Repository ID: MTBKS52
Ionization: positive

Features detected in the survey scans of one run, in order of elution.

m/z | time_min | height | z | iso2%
611.611 | 15.99 | 7.7e1 | - | -
700.674 | 15.99 | 5.1e1 | - | -
456.451 | 15.99 | 3.4e1 | - | -
688.682 | 16.00 | 7.6e1 | - | -
100.017 | 16.00 | 1.9e1 | - | -
555.572 | 16.01 | 8.8e1 | - | -
516.443 | 16.01 | 3.7e1 | - | -
112.518 | 16.01 | 3.5e1 | - | -
472.486 | 16.01 | 2.7e1 | - | -
669.606 | 16.01 | 2.6e1 | - | -
692.715 | 16.02 | 8.8e1 | - | -
735.743 | 16.02 | 1.8e1 | - | -
508.499 | 16.02 | 1.0e2 | - | -
784.587 | 16.02 | 2.4e1 | - | -
642.588 | 16.03 | 5.8e1 | - | -
480.440 | 16.03 | 4.5e1 | - | -
113.016 | 16.04 | 3.4e1 | - | -
537.529 | 16.06 | 7.9e1 | - | -
703.671 | 16.06 | 4.4e1 | - | -
530.451 | 16.06 | 2.9e1 | - | -
642.603 | 16.07 | 8.5e1 | - | -
734.743 | 16.07 | 3.8e1 | - | -
635.617 | 16.07 | 6.4e1 | - | -
694.714 | 16.07 | 5.1e1 | - | -
110.019 | 16.07 | 3.5e1 | - | -
103.960 | 16.07 | 2.6e1 | - | -
652.672 | 16.08 | 9.6e1 | - | -
665.683 | 16.08 | 6.6e1 | - | -
641.614 | 16.08 | 4.1e1 | - | -
671.592 | 16.08 | 2.9e1 | - | -
546.507 | 16.09 | 8.4e1 | - | -
587.528 | 16.09 | 5.6e1 | - | -
711.649 | 16.09 | 2.1e1 | - | -
583.469 | 16.09 | 2.1e1 | - | -
621.626 | 16.10 | 1.0e2 | - | -
496.496 | 16.11 | 8.6e1 | - | -
468.457 | 16.11 | 3.8e1 | - | -
666.699 | 16.12 | 1.0e2 | - | -
631.602 | 16.12 | 7.6e1 | - | -
674.640 | 16.12 | 7.6e1 | - | -
430.926 | 16.12 | 4.9e1 | - | -
182.979 | 16.13 | 6.8e1 | - | -
111.525 | 16.13 | 5.2e1 | - | -
458.474 | 16.13 | 2.5e1 | - | -
563.540 | 16.13 | 8.4e1 | - | -
615.563 | 16.13 | 6.2e1 | - | -
508.493 | 16.14 | 8.7e1 | - | -
443.339 | 16.14 | 4.9e1 | - | -
494.480 | 16.15 | 7.7e1 | - | -
641.576 | 16.15 | 4.1e1 | - | -
750.740 | 16.15 | 2.5e1 | - | -
605.587 | 16.16 | 1.0e2 | - | -
635.640 | 16.16 | 9.5e1 | - | -
539.538 | 16.16 | 8.4e1 | - | -
649.637 | 16.16 | 7.7e1 | - | -
158.970 | 16.16 | 6.5e1 | - | -
470.473 | 16.16 | 3.9e1 | - | -
518.467 | 16.17 | 4.5e1 | - | -
717.683 | 16.17 | 2.9e1 | - | -
103.956 | 16.17 | 2.3e1 | - | -
661.642 | 16.18 | 6.8e1 | - | -
586.517 | 16.18 | 6.4e1 | - | -
498.511 | 16.18 | 9.6e1 | - | -
690.691 | 16.18 | 8.7e1 | - | -
496.490 | 16.18 | 8.0e1 | - | -
413.268 | 16.18 | 4.9e1 | - | -
675.640 | 16.18 | 4.7e1 | - | -
139.991 | 16.18 | 4.2e1 | - | -
140.995 | 16.18 | 3.1e1 | - | -
546.503 | 16.19 | 8.1e1 | - | -
677.687 | 16.19 | 6.8e1 | - | -
720.746 | 16.19 | 5.3e1 | - | -
653.660 | 16.19 | 5.1e1 | - | -
601.530 | 16.19 | 5.0e1 | - | -
555.564 | 16.20 | 8.2e1 | - | -
758.585 | 16.20 | 6.8e1 | - | -
545.488 | 16.21 | 3.4e1 | - | -
652.689 | 16.23 | 1.0e2 | - | -
551.537 | 16.23 | 9.1e1 | - | -
712.689 | 16.23 | 4.3e1 | - | -
575.595 | 16.23 | 3.6e1 | - | -
591.585 | 16.24 | 8.8e1 | - | -
759.578 | 16.24 | 3.6e1 | - | -
112.520 | 16.24 | 3.3e1 | - | -
700.676 | 16.24 | 5.9e1 | - | -
143.960 | 16.24 | 4.3e1 | - | -
746.753 | 16.24 | 3.9e1 | - | -
630.201 | 16.25 | 5.5e1 | - | -
110.024 | 16.25 | 4.1e1 | - | -
692.698 | 16.26 | 8.1e1 | - | -
628.570 | 16.26 | 7.4e1 | - | -
637.661 | 16.26 | 7.2e1 | - | -
129.993 | 16.26 | 3.4e1 | - | -
537.903 | 16.26 | 3.1e1 | - | -
141.966 | 16.27 | 6.5e1 | - | -
634.911 | 16.27 | 2.9e1 | - | -
705.691 | 16.28 | 5.9e1 | - | -
139.988 | 16.28 | 3.0e1 | - | -
603.559 | 16.29 | 1.0e2 | - | -
184.991 | 16.29 | 9.4e1 | - | -
680.688 | 16.29 | 7.7e1 | - | -
505.451 | 16.29 | 2.7e1 | - | -
649.641 | 16.29 | 8.4e1 | - | -
506.480 | 16.29 | 6.6e1 | - | -
555.570 | 16.29 | 6.4e1 | - | -
466.406 | 16.29 | 2.2e1 | - | -
672.646 | 16.30 | 9.0e1 | - | -
667.681 | 16.30 | 4.5e1 | - | -
612.594 | 16.31 | 8.2e1 | - | -
102.094 | 16.31 | 3.6e1 | - | -
748.745 | 16.31 | 2.9e1 | - | -
518.467 | 16.32 | 6.3e1 | - | -
110.020 | 16.32 | 3.1e1 | - | -
674.663 | 16.33 | 9.5e1 | - | -
635.620 | 16.34 | 1.1e2 | - | -
523.501 | 16.34 | 6.0e1 | - | -
522.495 | 16.35 | 9.6e1 | - | -
539.531 | 16.35 | 6.9e1 | - | -
430.922 | 16.35 | 6.5e1 | - | -
669.617 | 16.35 | 5.0e1 | - | -
504.471 | 16.35 | 4.4e1 | - | -
517.456 | 16.35 | 2.8e1 | - | -
136.023 | 16.35 | 2.6e1 | - | -
407.313 | 16.35 | 2.4e1 | - | -
111.518 | 16.36 | 2.9e1 | - | -
727.681 | 16.37 | 2.5e1 | - | -
105.957 | 16.37 | 1.8e1 | - | -
601.530 | 16.38 | 5.5e1 | - | -
748.765 | 16.38 | 2.5e1 | - | -
542.560 | 16.39 | 7.4e1 | - | -
146.985 | 16.39 | 6.1e1 | - | -
483.483 | 16.39 | 2.4e1 | - | -
507.500 | 16.39 | 2.3e1 | - | -
642.599 | 16.40 | 9.3e1 | - | -
633.620 | 16.40 | 8.8e1 | - | -
537.515 | 16.40 | 7.3e1 | - | -
696.660 | 16.40 | 5.7e1 | - | -
722.728 | 16.40 | 4.1e1 | - | -
567.563 | 16.40 | 9.6e1 | - | -
186.986 | 16.40 | 3.7e1 | - | -
768.736 | 16.41 | 2.4e1 | - | -
593.582 | 16.42 | 1.0e2 | - | -
265.963 | 16.42 | 6.8e1 | - | -
726.713 | 16.42 | 3.8e1 | - | -
710.708 | 16.42 | 3.6e1 | - | -
141.005 | 16.42 | 2.5e1 | - | -
679.657 | 16.43 | 6.0e1 | - | -
640.614 | 16.44 | 8.0e1 | - | -
496.490 | 16.44 | 7.1e1 | - | -
610.179 | 16.44 | 5.7e1 | - | -
587.501 | 16.44 | 3.8e1 | - | -
141.965 | 16.44 | 3.7e1 | - | -
537.918 | 16.44 | 2.7e1 | - | -
680.689 | 16.45 | 8.8e1 | - | -
651.632 | 16.45 | 6.3e1 | - | -
526.542 | 16.46 | 1.0e2 | - | -
158.969 | 16.46 | 7.4e1 | - | -
706.727 | 16.46 | 6.0e1 | - | -
482.478 | 16.46 | 5.0e1 | - | -
581.583 | 16.46 | 9.7e1 | - | -
749.558 | 16.46 | 5.6e1 | - | -
634.892 | 16.46 | 5.1e1 | - | -
657.597 | 16.46 | 5.0e1 | - | -
518.471 | 16.46 | 4.7e1 | - | -
579.571 | 16.47 | 1.0e2 | - | -
553.553 | 16.47 | 8.2e1 | - | -
537.543 | 16.47 | 6.9e1 | - | -
585.484 | 16.47 | 3.4e1 | - | -
731.690 | 16.47 | 3.2e1 | - | -
397.338 | 16.48 | 8.4e1 | - | -
546.504 | 16.48 | 7.9e1 | - | -
544.498 | 16.48 | 5.2e1 | - | -
560.531 | 16.49 | 9.7e1 | - | -
265.968 | 16.49 | 7.9e1 | - | -
583.603 | 16.49 | 7.8e1 | - | -
397.329 | 16.49 | 7.7e1 | - | -
184.986 | 16.49 | 5.3e1 | - | -
693.691 | 16.49 | 5.0e1 | - | -
770.826 | 16.50 | 4.8e1 | - | -
158.965 | 16.51 | 9.8e1 | - | -
631.601 | 16.51 | 9.2e1 | - | -
561.519 | 16.51 | 7.3e1 | - | -
684.652 | 16.51 | 5.9e1 | - | -
102.081 | 16.51 | 4.0e1 | - | -
695.717 | 16.51 | 3.1e1 | - | -
664.656 | 16.51 | 1.1e2 | - | -
544.485 | 16.51 | 5.6e1 | - | -
673.642 | 16.51 | 4.8e1 | - | -
678.698 | 16.52 | 8.1e1 | - | -
532.483 | 16.52 | 6.4e1 | - | -
558.497 | 16.52 | 5.5e1 | - | -
324.327 | 16.52 | 3.9e1 | - | -
701.720 | 16.52 | 3.1e1 | - | -
472.465 | 16.52 | 2.4e1 | - | -
542.437 | 16.52 | 2.0e1 | - | -
704.702 | 16.53 | 8.3e1 | - | -
649.643 | 16.53 | 7.7e1 | - | -
686.684 | 16.53 | 6.7e1 | - | -
527.525 | 16.53 | 3.3e1 | - | -
510.514 | 16.54 | 9.1e1 | - | -
